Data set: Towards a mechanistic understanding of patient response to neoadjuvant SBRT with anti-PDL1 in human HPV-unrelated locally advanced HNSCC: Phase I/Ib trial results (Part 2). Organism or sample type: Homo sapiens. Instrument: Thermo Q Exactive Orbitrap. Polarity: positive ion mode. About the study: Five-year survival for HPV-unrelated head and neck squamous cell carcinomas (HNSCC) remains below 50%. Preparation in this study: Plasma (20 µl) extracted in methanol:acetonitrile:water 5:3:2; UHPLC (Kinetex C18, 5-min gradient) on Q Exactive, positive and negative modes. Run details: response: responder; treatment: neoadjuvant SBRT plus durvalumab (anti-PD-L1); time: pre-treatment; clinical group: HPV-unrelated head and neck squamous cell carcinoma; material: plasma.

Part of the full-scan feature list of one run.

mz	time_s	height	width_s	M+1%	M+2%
396.885	36	5.0e5	2	-	-
81.014	36	4.6e5	2	-	-
181.028	36	4.4e5	3	-	-
109.042	36	4.3e5	3	-	-
104.523	36	4.2e5	3	-	-
168.010	36	4.0e5	3	-	-
90.526	37	1.0e8	3	0	2
70.013	37	1.9e7	3	-	-
79.018	37	1.8e7	3	-	-
91.027	37	6.9e6	3	-	-
82.022	37	2.9e6	3	-	-
282.904	37	2.7e6	2	-	-
88.023	37	2.5e6	4	-	-
156.077	37	2.3e6	3	8	-
334.914	37	1.2e6	2	-	-
91.024	37	1.1e6	3	-	-
83.517	37	9.1e5	3	-	-
79.519	37	7.9e5	3	-	-
91.524	37	7.1e5	3	-	-
412.862	37	6.8e5	1	-	-
70.514	37	6.3e5	3	-	-
464.872	37	5.9e5	1	-	-
140.068	37	4.4e5	2	-	-
99.531	37	1.3e7	4	-	-
111.039	37	1.2e7	3	-	-
152.947	37	3.0e6	2	-	-
193.974	37	2.7e6	2	-	-
350.892	37	2.6e6	2	-	-
418.879	37	2.0e6	2	-	-
486.866	37	1.4e6	2	-	-
323.931	37	1.2e6	2	-	-
554.853	37	9.4e5	2	-	-
204.957	37	9.1e5	2	-	-
111.541	37	9.1e5	3	-	-
622.841	37	7.8e5	2	-	-
480.849	37	7.5e5	2	-	-
170.958	37	7.2e5	2	-	-
402.902	37	7.2e5	1	-	-
434.853	37	6.6e5	2	-	-
548.837	37	6.1e5	1	-	-
616.824	37	5.1e5	1	-	-
502.840	37	5.0e5	2	-	-
366.866	37	4.8e5	2	-	-
470.889	37	4.5e5	1	-	-
261.961	37	4.4e5	2	-	-
570.827	37	4.3e5	1	-	-
288.921	37	9.5e6	2	4	1
220.934	37	8.9e6	2	3	-
304.895	37	4.0e6	2	5	8
356.909	37	3.2e6	2	-	-
372.883	37	1.6e6	2	-	-
272.944	37	1.3e6	2	14	15
236.908	37	7.2e5	2	-	-
690.828	37	6.2e5	1	-	-
340.931	37	5.8e5	2	-	-
408.919	37	5.3e5	2	-	-
758.815	37	4.8e5	1	-	-
638.815	37	4.0e5	1	-	-
424.896	38	3.0e6	2	7	-
492.883	38	2.0e6	2	8	-
440.870	38	2.0e6	2	-	-
560.870	38	1.7e6	2	-	-
185.115	38	1.4e6	4	8	-
508.857	38	1.3e6	2	-	-
628.858	38	1.1e6	2	-	-
576.844	38	1.1e6	2	-	-
644.832	38	9.8e5	1	-	-
696.845	38	8.4e5	1	-	-
712.819	38	8.3e5	1	-	-
320.869	38	7.1e5	2	-	-
764.832	38	6.9e5	1	-	-
780.807	38	5.7e5	1	-	-
848.794	38	4.7e5	1	-	-
456.844	38	4.7e5	2	-	-
592.818	38	4.3e5	2	-	-
191.076	38	1.2e6	2	-	-
161.128	38	1.0e6	4	-	-
177.061	38	7.2e5	2	-	-
169.095	38	6.1e5	3	-	-
327.051	38	5.0e5	2	-	-
135.003	38	5.0e5	3	-	-
906.824	38	4.0e5	1	-	-
226.951	38	6.0e7	2	4	1
378.900	38	1.1e7	2	5	6
362.926	38	9.9e6	2	6	2
446.887	38	8.8e6	2	6	7
430.913	38	8.1e6	2	6	-
294.938	38	5.4e6	2	4	-
394.874	38	5.3e6	2	6	13
514.874	38	5.3e6	2	8	7
498.900	38	4.8e6	2	8	-
462.861	38	4.5e6	2	7	13
582.862	38	3.7e6	2	9	9
566.888	38	3.2e6	2	9	-
650.849	38	3.1e6	2	-	-
530.848	38	2.9e6	2	8	14
718.836	38	2.6e6	1	-	-
634.875	38	2.3e6	2	-	-
598.835	38	2.2e6	1	11	17
666.823	38	1.9e6	1	16	-
734.810	38	1.7e6	2	16	17
702.863	38	1.7e6	2	-	-
786.824	38	1.6e6	2	14	-
175.119	38	1.5e6	4	-	-
802.798	38	1.4e6	1	14	14
478.835	38	1.4e6	1	-	-
770.850	38	1.2e6	2	-	-
854.811	38	1.1e6	2	-	-
870.785	38	9.5e5	1	-	-
546.822	38	9.0e5	1	-	-
614.810	38	8.4e5	1	-	-
682.798	38	8.0e5	2	-	-
838.837	38	7.1e5	1	-	-
750.785	38	7.0e5	1	-	-
922.799	38	6.5e5	1	-	-
938.773	38	6.2e5	1	-	-
818.772	38	6.0e5	1	-	-
200.040	38	5.6e5	3	-	-
189.160	38	5.2e5	2	-	-
886.759	38	4.9e5	1	-	-
301.141	38	4.7e5	4	-	-
178.059	38	4.6e5	3	-	-
242.925	38	4.6e7	2	3	7
90.977	38	4.6e7	2	1	-
158.964	38	1.9e7	2	2	1
258.899	38	1.5e7	2	3	14
122.924	38	1.3e7	2	-	-
106.950	38	8.8e6	2	-	-
174.938	38	7.6e6	2	-	-
310.912	38	7.3e6	2	5	6
326.886	38	3.8e6	2	-	-
190.912	38	3.3e6	2	-	-
274.873	38	2.9e6	2	-	-
124.923	38	1.8e6	2	-	-
410.847	38	1.4e6	1	-	-
342.860	38	8.0e5	1	-	-
640.820	38	7.6e5	1	-	-
276.871	38	6.3e5	1	-	-
108.949	38	6.0e5	2	-	-
132.003	38	5.4e5	2	-	-
692.831	38	5.1e5	1	-	-
624.845	38	5.0e5	1	-	-
176.936	38	4.8e5	2	-	-
776.794	38	4.7e5	1	-	-
328.884	38	4.6e5	2	-	-
192.910	38	4.2e5	2	-	-
232.896	39	1.3e7	1	-	-
216.923	39	1.2e7	1	-	-
248.870	39	6.1e6	1	-	-
234.894	39	5.1e6	1	-	-
218.920	39	3.9e6	1	-	-
436.858	39	2.7e6	1	-	-
420.884	39	2.2e6	1	-	-
572.833	39	1.2e6	1	-	-
488.871	39	1.1e6	1	-	-
496.813	39	5.8e5	1	-	-
630.788	39	5.3e5	1	-	-
112.896	39	7.4e6	2	-	-
114.893	39	2.7e6	2	-	-
222.868	39	2.2e6	1	-	-
206.894	39	1.8e6	1	-	-
224.865	39	1.5e6	1	-	-
134.019	39	7.2e5	1	-	-
104.107	39	2.1e7	1	5	-
80.948	39	1.4e7	2	-	-
90.055	39	1.3e7	1	3	-
96.922	39	1.1e7	2	-	-
169.058	39	7.6e6	2	5	-
191.040	39	7.4e6	2	5	-
82.945	39	4.7e6	2	-	-
207.014	39	3.6e6	2	5	7
98.919	39	3.3e6	2	-	-
185.032	39	3.2e6	2	-	-
138.906	39	1.8e6	2	-	-
76.039	39	1.1e6	7	-	-
164.930	39	9.3e5	3	-	-
151.048	39	9.0e5	2	-	-
225.034	39	8.6e5	1	-	-
180.904	39	8.3e5	2	-	-
248.999	39	7.8e5	1	-	-
264.972	39	7.5e5	1	-	-
152.032	39	6.0e5	2	-	-
180.003	39	5.2e5	1	-	-
106.050	39	4.6e5	2	-	-
116.891	39	4.0e5	1	-	-
162.112	40	1.6e8	1	7	-
203.052	40	5.7e7	1	6	-
147.076	40	2.0e7	2	5	-
114.066	40	2.0e7	1	4	-
219.026	40	1.5e7	1	6	8
130.050	40	1.3e7	3	5	-
383.115	40	5.7e6	1	-	-
120.065	40	4.3e6	1	4	-
76.076	40	3.7e6	1	-	-
261.011	40	3.3e6	1	-	-
244.079	40	2.6e6	1	-	-
318.969	40	2.6e6	1	-	-
148.060	40	2.2e6	2	5	-
272.794	40	2.0e6	1	-	-
214.836	40	1.5e6	1	-	-
270.797	40	1.5e6	1	-	-
212.839	40	1.5e6	1	-	-
196.865	40	1.4e6	1	-	-
198.862	40	1.4e6	1	-	-
254.823	40	1.3e6	1	-	-
288.768	40	1.3e6	1	-	-
164.029	40	1.2e6	2	-	-
140.903	40	1.1e6	2	-	-
274.791	40	1.0e6	1	-	-
205.068	40	1.0e6	1	-	-
84.044	40	9.7e5	4	-	-
170.854	40	9.5e5	1	-	-
154.880	40	8.8e5	1	-	-
142.948	40	8.2e5	2	-	-
286.771	40	8.1e5	1	-	-
176.103	40	7.1e5	2	-	-
102.054	40	7.0e5	3	-	-
192.024	40	6.6e5	1	-	-
198.085	40	6.2e5	1	-	-
156.042	40	5.5e5	2	-	-
163.110	40	5.2e5	1	-	-
133.061	40	4.4e5	2	-	-
74.060	40	3.6e6	2	-	-
129.066	40	3.0e6	2	6	-
138.054	40	8.4e5	1	-	-
198.097	40	8.3e5	2	-	-
140.068	40	8.1e5	2	-	-
432.976	40	7.6e5	1	-	-
417.002	40	7.3e5	1	-	-
337.061	40	1.5e7	5	-	-
353.035	40	8.7e6	4	10	5
80.049	40	3.2e6	2	8	-
359.043	40	3.2e6	1	-	-
375.017	40	2.7e6	1	-	-
146.117	40	2.5e6	1	-	-
74.096	40	1.5e6	1	-	-
673.115	40	1.2e6	1	-	-
689.089	40	1.1e6	1	-	-
369.009	40	9.2e5	2	-	-
517.124	40	8.0e5	1	-	-
390.990	40	7.0e5	1	-	-
257.074	40	7.0e5	2	-	-
122.027	40	6.7e5	2	-	-
539.106	40	6.4e5	1	-	-
276.119	40	5.1e5	3	-	-
255.037	40	5.0e5	1	-	-
116.070	41	1.0e8	2	5	-
205.118	41	6.2e6	2	9	-
651.133	41	2.4e6	2	23	-
667.108	41	1.8e6	1	28	-
239.063	41	1.1e6	2	-	-
175.108	41	6.9e5	2	-	-
943.224	41	5.9e5	1	34	-
293.097	41	9.9e8	2	11	2
315.079	41	3.1e8	5	11	2
118.086	41	1.0e8	2	5	9
204.123	41	9.6e7	2	9	1
331.053	41	6.9e7	3	11	6
72.081	41	2.6e7	2	5	-
249.108	41	2.0e7	2	10	1
160.060	41	1.6e7	2	7	2
629.152	41	8.1e6	3	24	7
235.092	41	8.0e6	13	11	-
160.133	41	6.5e6	1	8	-
169.035	41	6.3e6	1	4	-
130.086	41	6.2e6	2	8	-
217.082	41	5.8e6	2	8	-
70.065	41	5.4e6	2	5	-
607.170	41	4.9e6	2	20	5
165.055	41	4.4e6	1	11	-
229.154	41	4.3e6	1	10	-
585.187	41	4.0e6	2	25	-
645.126	41	4.0e6	3	24	11
102.055	41	2.9e6	2	-	-
144.102	41	2.5e6	2	9	-
102.128	41	2.2e6	2	-	-
133.032	41	2.1e6	1	-	-
307.112	41	1.6e6	1	-	-
623.143	41	1.4e6	2	26	10
229.118	41	1.4e6	2	-	-
218.138	41	1.3e6	1	-	-
119.016	41	1.0e6	1	-	-
915.234	41	9.7e5	1	26	-
899.260	41	9.3e5	2	39	-
877.279	41	9.0e5	2	-	-
217.154	41	8.8e5	1	-	-
88.039	41	8.4e5	2	-	-
158.117	41	7.9e5	1	-	-
185.165	41	7.7e5	1	-	-
173.092	41	7.1e5	2	-	-
248.148	41	6.7e5	1	-	-
241.154	41	6.3e5	1	-	-
85.028	41	6.3e5	2	-	-
153.139	41	5.5e5	1	-	-
271.089	41	5.3e5	2	-	-
194.117	41	5.2e5	1	-	-
88.112	41	5.0e5	1	-	-
329.095	41	4.9e5	2	-	-
232.154	41	4.6e5	2	-	-
189.123	41	4.5e5	2	-	-
146.044	41	4.5e5	2	-	-
192.159	41	4.3e5	1	-	-
661.101	41	4.2e5	2	-	-
132.102	41	1.2e8	1	7	-
86.096	41	3.5e7	1	5	-
166.086	41	1.8e7	2	8	-
182.081	41	1.8e7	1	10	-
150.058	41	6.4e6	1	6	5
144.982	41	5.7e6	1	-	-
136.076	41	4.9e6	2	8	-
137.046	41	3.7e6	1	-	-
215.016	41	2.9e6	2	5	-
247.092	41	2.4e6	11	12	-
263.123	41	2.3e6	2	-	-
193.097	41	2.2e6	3	11	-
148.043	41	2.2e6	1	-	-
123.044	41	1.6e6	1	-	-
148.097	41	1.1e6	2	-	-
163.053	41	7.8e5	2	-	-
231.084	41	6.4e5	2	-	-
119.049	41	6.1e5	1	-	-
192.069	41	5.6e5	1	-	-
177.102	41	5.3e5	1	-	-
104.053	41	4.9e5	1	-	-
354.011	41	4.4e5	2	-	-
241.030	41	4.4e5	4	-	-
173.078	41	4.2e5	2	-	-
188.070	42	6.1e6	3	11	-
205.097	42	5.5e6	2	12	-
172.133	42	4.6e6	3	9	-
217.104	42	2.3e6	2	10	-
195.123	42	1.1e6	2	9	-
233.113	42	5.8e5	2	-	-
154.123	42	5.6e5	3	-	-
435.038	42	4.6e5	4	-	-
256.175	42	4.5e5	2	-	-
261.131	42	1.6e6	2	10	-
239.149	42	1.5e6	4	-	-
338.064	42	1.4e6	5	-	-
367.990	42	9.5e5	4	-	-
198.097	42	7.4e5	2	-	-
159.076	42	6.5e5	14	-	-
184.985	42	5.1e5	2	-	-
185.115	42	5.1e5	2	-	-
167.013	42	5.0e5	5	-	-
305.156	42	4.3e5	4	-	-
371.997	42	4.0e5	6	-	-
80.948	43	1.2e6	2	-	-
102.034	43	7.8e5	7	-	-
84.081	44	1.7e7	9	5	-
98.984	44	2.2e6	6	-	-
83.060	44	2.1e7	8	4	-
585.188	44	2.5e6	8	-	-
381.986	44	1.4e6	6	-	-
170.096	44	1.0e6	66	12	-
212.143	44	7.2e5	8	18	-
283.176	44	4.6e5	3	-	-
171.149	44	4.1e5	66	-	-
74.060	45	6.8e6	9	4	-
177.102	45	3.6e6	2	10	-
300.201	45	5.6e5	4	-	-
660.081	45	4.0e5	8	-	-
146.027	45	8.7e5	5	-	-
383.983	45	4.4e5	6	-	-
930.189	46	7.2e5	8	43	-
877.279	46	7.3e5	6	35	13
586.191	46	5.7e5	8	-	-
150.058	47	8.8e5	2	5	-
137.046	47	5.9e5	2	-	-
189.087	47	6.4e6	16	7	-
187.071	47	1.2e6	16	8	-
317.056	47	9.8e5	13	11	-
88.076	47	9.7e5	8	5	-
143.081	47	8.0e5	11	-	-
85.076	47	7.1e5	7	-	-
131.081	47	5.7e5	21	-	-
643.105	47	4.4e5	10	-	-
117.102	48	4.0e5	5	-	-
76.076	48	5.0e5	5	-	-
641.108	50	7.9e5	9	-	-
349.017	50	2.3e6	22	-	-
638.099	50	1.3e6	17	30	-
642.106	50	1.1e6	11	-	-
351.011	50	7.9e5	21	-	-
342.015	50	6.6e5	23	-	-
204.123	51	1.3e6	3	11	-
169.035	51	4.3e5	2	-	-
150.058	52	8.3e5	2	5	-
137.046	52	6.2e5	2	-	-
182.081	53	2.1e6	3	9	-
177.102	53	1.0e6	2	10	-
136.076	53	7.8e5	7	8	-
165.055	53	4.9e5	3	8	-
350.015	57	3.7e6	19	-	-
132.102	58	1.3e7	11	6	-
86.096	58	3.9e6	11	5	-
102.091	62	1.8e6	24	-	-
85.076	62	5.6e5	45	-	-
82.065	64	1.2e6	23	-	-
346.009	64	7.0e6	35	10	-
